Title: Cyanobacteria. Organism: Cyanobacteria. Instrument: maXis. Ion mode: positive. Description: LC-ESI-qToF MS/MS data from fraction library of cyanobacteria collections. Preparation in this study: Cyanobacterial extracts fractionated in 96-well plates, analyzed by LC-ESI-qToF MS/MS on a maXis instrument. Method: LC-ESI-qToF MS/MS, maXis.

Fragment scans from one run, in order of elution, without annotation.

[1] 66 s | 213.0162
- DOMINANT [over 60%]: 146.0065
- MAJOR [25 to 60%]: 137.0006
- MINOR [5 to 25%]: 97.9916 101.0025 106.9997 116.0041 125.0095 134.9772 148.1272 163.0312 176.0083
- TRACE [up to 5%]: 116.9629 129.9879 135.0531 138.0047 143.9960 145.9726 147.0082 147.9408 152.1499 160.9546 161.0025 168.9216 177.0096 198.1396

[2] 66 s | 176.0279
- DOMINANT [over 60%]: 116.0044 137.0011 146.0065
- MAJOR [25 to 60%]: 101.0035 106.9990
- MINOR [5 to 25%]: 97.9937 98.9911 100.0753 107.9965 108.9904 117.0044 118.0026 125.0095 137.9961 147.0051
- TRACE [up to 5%]: 75.0518 91.9846 99.0562 109.9947 116.9717 117.9356 126.0080 129.1725 137.0869 138.9938 140.0093 147.9991 150.9446 155.0135 158.1146 158.9580

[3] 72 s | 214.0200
- DOMINANT [over 60%]: 137.0004 146.0056
- MAJOR [25 to 60%]: 106.9991 176.0064
- MINOR [5 to 25%]: 97.9943 101.0004 107.0823 116.0037 117.0169 125.9924 134.9754 135.0543 136.0551 137.0428 137.1358 137.9977 139.0021 139.0983 147.0037 148.0023 171.0175 173.0531 178.0036 184.1482 192.9644 194.9957 195.0268 196.2452 197.1214 212.1995

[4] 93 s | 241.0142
- DOMINANT [over 60%]: 162.9735
- MAJOR [25 to 60%]: 180.9837
- MINOR [5 to 25%]: 118.9925 124.0015 163.9769 164.9698 181.9703 198.9917 199.9811 212.9044
- TRACE [up to 5%]: 70.0462 97.9622 128.1479 134.9805 147.9480 159.1170 162.0165 165.0929 165.1338 178.9420 178.9686 182.9782 200.9897 202.9352 211.9358 213.2297 218.9978 222.9255 239.1240

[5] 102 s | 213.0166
- DOMINANT [over 60%]: 137.0007 146.0062
- MAJOR [25 to 60%]: 176.0066
- MINOR [5 to 25%]: 97.9917 98.9948 101.0044 107.0020 116.0037 117.0083 131.9301 134.9798 135.0520 136.9092 136.9710 137.0758 137.9966 139.1100 145.8282 147.0023 152.9681 154.0256 155.0125 162.9724 177.0015 188.0158 189.9606 195.9330 207.0515
- TRACE [up to 5%]: 138.0947 157.0081 194.9928

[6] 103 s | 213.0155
- DOMINANT [over 60%]: 137.0011 146.0056
- MAJOR [25 to 60%]: 176.0063
- MINOR [5 to 25%]: 89.9788 90.9855 97.9930 98.9928 105.9221 105.9999 106.9995 116.0041 125.0083 125.0249 125.9902 128.9464 133.0271 135.0521 135.9529 136.9291 136.9687 137.9952 147.0007 155.0125 162.0063 163.1301 168.8465 168.9861 170.9160 174.0386 174.9743 177.0042 184.9347 185.0267 188.0840 195.0262 195.9470

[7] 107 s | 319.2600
- DOMINANT [over 60%]: 162.9731
- MAJOR [25 to 60%]: 180.9836 240.9863
- MINOR [5 to 25%]: 69.9579 134.9825 136.9988 163.9693 164.9750 241.9225 241.9867 242.9864 317.2101
- TRACE [up to 5%]: 52.9761 118.9834 182.9780 198.9931 236.8645 317.1604

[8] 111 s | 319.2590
- DOMINANT [over 60%]: 162.9734
- MAJOR [25 to 60%]: 240.9866
- MINOR [5 to 25%]: 59.8968 103.9836 127.0756 131.8935 163.9758 164.9739 179.9653 180.9831 182.9807 198.9805 203.9964 209.9737 231.0488 241.9920 242.9843 257.9123 258.9871 259.0639 281.1487 317.1677 317.2127

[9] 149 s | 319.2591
- DOMINANT [over 60%]: 162.9729
- MAJOR [25 to 60%]: 240.9878
- MINOR [5 to 25%]: 100.9363 146.0733 151.9607 164.9640 180.9866 185.9614 198.9916 203.9963 205.0036 213.1858 241.9908 242.9911 258.9891 261.0017 262.0056 278.0577 317.2419

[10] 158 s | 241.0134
- DOMINANT [over 60%]: 162.9737
- MAJOR [25 to 60%]: 180.9832
- MINOR [5 to 25%]: 116.9618 119.0945 122.9931 125.0939 137.0898 150.9226 155.0472 155.1067 161.9151 163.9736 164.9725 167.1058 174.0806 176.9724 180.0508 181.9856 182.9808 193.0141 195.1373 198.0023 198.9974 202.9152 205.1178 208.9541 220.9720 234.0376
- TRACE [up to 5%]: 133.0868 162.1050 216.0280

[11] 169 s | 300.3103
- DOMINANT [over 60%]: 140.1426 222.0022 240.9877 263.7283
- MAJOR [25 to 60%]: 102.0810 105.9425 123.1166 146.9964 163.9773 164.0002 179.9626 196.9535 209.1537 216.9910 218.9739 221.1078 223.9126 223.9420 225.0126 232.9337 234.0708 235.1649 239.2345 254.2854 257.2607 258.9933 264.2390 264.7406 278.0610 280.0486 280.9184 281.8997 288.1510 291.7729 298.2112

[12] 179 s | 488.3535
- DOMINANT [over 60%]: 413.2650
- MAJOR [25 to 60%]: 220.9421 449.0124 470.2842 471.2964
- MINOR [5 to 25%]: 120.0887 156.1241 196.8976 251.0025 330.7793 370.9818 377.0500 379.2710 395.2479 405.8737 405.9098 409.2761 410.2951 410.9120 412.2836 414.0923 414.2767 415.2633 421.2123 430.3272 431.2749 432.2977 442.3044 452.2677 453.7384 466.0913 467.8068 474.2584 476.2754

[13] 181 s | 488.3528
- DOMINANT [over 60%]: 413.2633
- MAJOR [25 to 60%]: 201.0939 216.9236 227.1697 349.4182 382.8995 395.2735 408.2827 446.7641 448.0267 470.2842 473.0592
- MINOR [5 to 25%]: 94.8732 162.9699 209.0690 223.1303 268.1574 307.3582 331.1560 333.9353 353.1661 357.9083 366.3632 381.6697 389.4405 412.2893 414.2686 426.3080 430.2898 448.3131 452.2735

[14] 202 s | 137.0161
- DOMINANT [over 60%]: 106.9988 116.0036
- MAJOR [25 to 60%]: 97.9941
- MINOR [5 to 25%]: 86.9172 88.9378 94.0629 98.0940 107.0987 108.0043 115.0898 117.0039 117.9939 121.0501 121.0873 125.0098 128.0104 134.9801 135.0518

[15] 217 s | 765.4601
- DOMINANT [over 60%]: 307.0783 414.1517 416.1501
- MAJOR [25 to 60%]: 309.0769
- MINOR [5 to 25%]: 134.9988 168.8206 235.9387 237.1557 261.0884 273.0920 275.0979 308.0829 310.0789 415.1536 417.1532
- TRACE [up to 5%]: 211.8691 220.9365 262.9471 274.1797 276.0873 294.8161 294.9357 367.8464 414.2711 416.1087 448.1112 454.8545 538.7911 556.1558 622.0999 628.8782 663.7468 664.2492 691.8056

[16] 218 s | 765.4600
- DOMINANT [over 60%]: 307.0795 414.1526 416.1516
- MAJOR [25 to 60%]: 308.0823 309.0771 415.1539 417.1559
- MINOR [5 to 25%]: 93.0660 143.9385 158.9663 200.9472 243.1031 249.0709 261.0861 263.0867 271.7240 273.0873 275.0896 305.8636 310.0799 339.1990 418.1453 492.8841 541.7923 559.1202 587.8501 588.7574 642.3507 645.2435 652.4709 654.4902 688.3032 691.2766 697.7946 712.9288 719.0836

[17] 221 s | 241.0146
- DOMINANT [over 60%]: 162.9731
- MINOR [5 to 25%]: 109.0992 134.9782 135.9830 136.0573 149.0924 150.9446 152.9878 163.9790 164.9685 170.9706 180.1763 180.9848 184.0239 197.0458 198.9989 199.9951 209.0965 213.9245 227.0619 239.1665

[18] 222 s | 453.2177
- DOMINANT [over 60%]: 190.9273 190.9988 203.1081 221.8811 232.9280 239.1887 263.1280 278.0216 281.0656 295.2059 296.1673 332.9004 341.2290 342.1411 374.1741 428.1798 445.2394

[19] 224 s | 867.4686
- DOMINANT [over 60%]: 453.1679
- MAJOR [25 to 60%]: 454.1709
- MINOR [5 to 25%]: 189.9633 422.4633 451.5250 452.2779 453.2813 455.1653 455.8011 628.2236 644.3898 727.2005 757.8053 759.8436 760.5349 782.6698 805.5853 811.4410 863.6920
- TRACE [up to 5%]: 437.2016 456.1704

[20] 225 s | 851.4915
- DOMINANT [over 60%]: 437.1938
- MAJOR [25 to 60%]: 438.1925
- MINOR [5 to 25%]: 279.0706 342.9028 438.9508 439.1991 527.9369 589.1194
- TRACE [up to 5%]: 408.9825 441.7942 551.7906 601.9233 733.2813 773.2405 790.6665 807.9982 809.6901

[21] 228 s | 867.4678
- DOMINANT [over 60%]: 453.1670
- MAJOR [25 to 60%]: 454.1723
- MINOR [5 to 25%]: 437.1909 455.1686
- TRACE [up to 5%]: 456.1723

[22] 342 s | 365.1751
- DOMINANT [over 60%]: 327.2007
- MAJOR [25 to 60%]: 133.0664 146.1026 213.1603 234.0989 248.1116 251.1295 275.9920 279.1112 284.7808 297.1787 313.0783 326.1826 345.2051 359.2430 362.2359 363.1796 363.2314
- MINOR [5 to 25%]: 176.8298 202.9978 212.8612 286.3073 304.1061 305.1480 322.0774 325.8808 345.0996 345.1292 363.2793

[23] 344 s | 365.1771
- DOMINANT [over 60%]: 214.9183 249.7406 271.2097 283.6937 327.1980 361.8086
- MAJOR [25 to 60%]: 149.0246 203.1337 207.1032 226.9542 234.0043 253.2209 272.9261 280.8855 286.3137 289.1488 290.1952 301.0981 318.9317 319.8064 321.1172 334.8746 335.2607 345.2058 346.2127 362.2092 363.1393 363.2350

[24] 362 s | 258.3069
- DOMINANT [over 60%]: 256.3000
- MAJOR [25 to 60%]: 195.0846 256.2621
- MINOR [5 to 25%]: 95.0828 101.9505 147.1191 151.1134 159.1171 160.1015 190.1610 195.1208 195.1791 197.0516 217.0558 218.9448 219.1038 229.1145 230.9251 240.2639 242.1334 254.9526

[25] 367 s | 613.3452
- DOMINANT [over 60%]: 335.1241
- MAJOR [25 to 60%]: 301.1397
- MINOR [5 to 25%]: 124.9962 177.1076 237.1989 246.1190 246.1502 290.9007 291.2300 301.1983 302.1499 333.2067 334.2014 335.2462 336.1304 337.1336 343.2315 491.2740 508.7901 520.7893 536.7891 548.8418 549.7741 553.2885 555.4012 589.9709 611.3010 611.3633

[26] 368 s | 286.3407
- DOMINANT [over 60%]: 284.2894
- MAJOR [25 to 60%]: 137.1318 155.0820 155.1117 156.0772 157.0656 179.1363 183.0321 191.1362 201.0941 214.0644 220.9365 229.0121 231.1549 244.9590 265.2592 268.3060 284.3250
- MINOR [5 to 25%]: 111.9883 161.0909 164.9702 210.9001 231.9027 240.9305 267.2039 279.0809

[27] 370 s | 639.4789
- DOMINANT [over 60%]: 215.1165 226.9511 233.1162 243.1228 287.1462 300.2042 304.8937 317.2210 361.2385 365.1363 484.8732 555.8508 564.7712
- MAJOR [25 to 60%]: 211.2296 231.0005 301.1450 355.2302 359.1594 359.2343 361.1871 363.1372 364.2566 366.0779 381.8994 499.3015 527.8551 529.0718 532.8359 533.8422 544.8444 545.9271 553.2968 613.1349

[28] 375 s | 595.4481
- DOMINANT [over 60%]: 315.1877
- MAJOR [25 to 60%]: 45.9473 155.0646 170.1002 201.0997 220.9366 254.1430 293.2400 294.8846 295.1853 314.1772 315.0913 316.1897 317.1149 317.2065 320.2240 327.1602 363.2211 375.2216 387.7543 395.9308 422.8318 488.8378 504.8032 520.8842 552.8294 570.9637 575.4130 592.4446 593.3099
- MINOR [5 to 25%]: 294.9495 317.1689 318.1219 487.8529 509.3194 510.2763

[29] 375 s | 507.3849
- DOMINANT [over 60%]: 138.9998 171.0623 233.0889 237.1099 239.0717 243.1220 259.1154 277.1928 298.9749 301.1773 304.8938 344.2568 381.1928 382.1757 391.8201 410.8280 419.9155 424.2121 436.2417 439.1556 441.1594 445.0251 499.2394 505.2861
- MAJOR [25 to 60%]: 288.9143

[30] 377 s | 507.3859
- DOMINANT [over 60%]: 424.2081
- MAJOR [25 to 60%]: 96.9956 192.1525 220.9369 229.1022 244.1235 246.9809 259.1216 302.1378 329.1207 337.1063 357.1673 358.2398 367.2284 398.9095 421.2455 422.1853 425.2201 436.3412 441.7945 446.9030 457.5274 463.2696 467.8073 471.7966
- MINOR [5 to 25%]: 113.9380 134.9594 226.9495 256.0750 315.1830 358.0628 369.1335 400.3653 441.2928 458.8562 465.2245
